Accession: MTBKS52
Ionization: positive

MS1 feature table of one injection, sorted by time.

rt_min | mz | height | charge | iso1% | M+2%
1.45 | 116.075 | 1.2e1 | - | - | -
1.45 | 125.028 | 3.1e1 | - | - | -
1.45 | 320.131 | 1.7e1 | - | - | -
1.45 | 130.970 | 1.6e1 | - | - | -
1.46 | 118.087 | 2.3e1 | - | - | -
1.47 | 461.950 | 2.8e1 | - | - | -
1.47 | 308.081 | 1.6e1 | - | - | -
1.48 | 185.005 | 1.8e1 | - | - | -
1.49 | 141.019 | 7.1e1 | - | - | -
1.49 | 125.024 | 6.8e1 | - | - | -
1.49 | 462.946 | 6.3e1 | - | - | -
1.49 | 222.051 | 5.5e1 | - | - | -
1.49 | 143.034 | 5.1e1 | - | - | -
1.49 | 148.061 | 2.9e1 | - | - | -
1.49 | 147.076 | 2.5e1 | - | - | -
1.49 | 133.059 | 2.0e1 | - | - | -
1.50 | 113.028 | 7.6e1 | - | - | -
1.50 | 247.120 | 5.7e1 | - | - | -
1.51 | 147.034 | 5.4e1 | - | - | -
1.51 | 189.119 | 4.2e1 | - | - | -
1.51 | 442.946 | 4.1e1 | - | - | -
1.51 | 444.946 | 1.6e1 | - | - | -
1.51 | 263.011 | 1.4e1 | - | - | -
1.51 | 440.956 | 7.1e1 | - | - | -
1.51 | 130.048 | 5.5e1 | - | - | -
1.51 | 187.106 | 3.9e1 | - | - | -
1.51 | 287.964 | 3.2e1 | - | - | -
1.51 | 589.020 | 2.2e1 | - | - | -
1.51 | 682.868 | 1.8e1 | - | - | -
1.52 | 335.930 | 2.6e1 | - | - | -
1.52 | 683.867 | 2.3e1 | - | - | -
1.53 | 201.948 | 2.1e1 | - | - | -
1.54 | 229.149 | 6.0e1 | - | - | -
1.54 | 143.961 | 1.4e1 | - | - | -
1.55 | 188.089 | 1.5e1 | - | - | -
1.56 | 148.065 | 1.6e1 | - | - | -
1.56 | 227.009 | 1.2e1 | - | - | -
1.57 | 104.113 | 2.6e1 | - | - | -
1.57 | 113.967 | 2.3e1 | - | - | -
1.58 | 166.066 | 2.8e1 | - | - | -
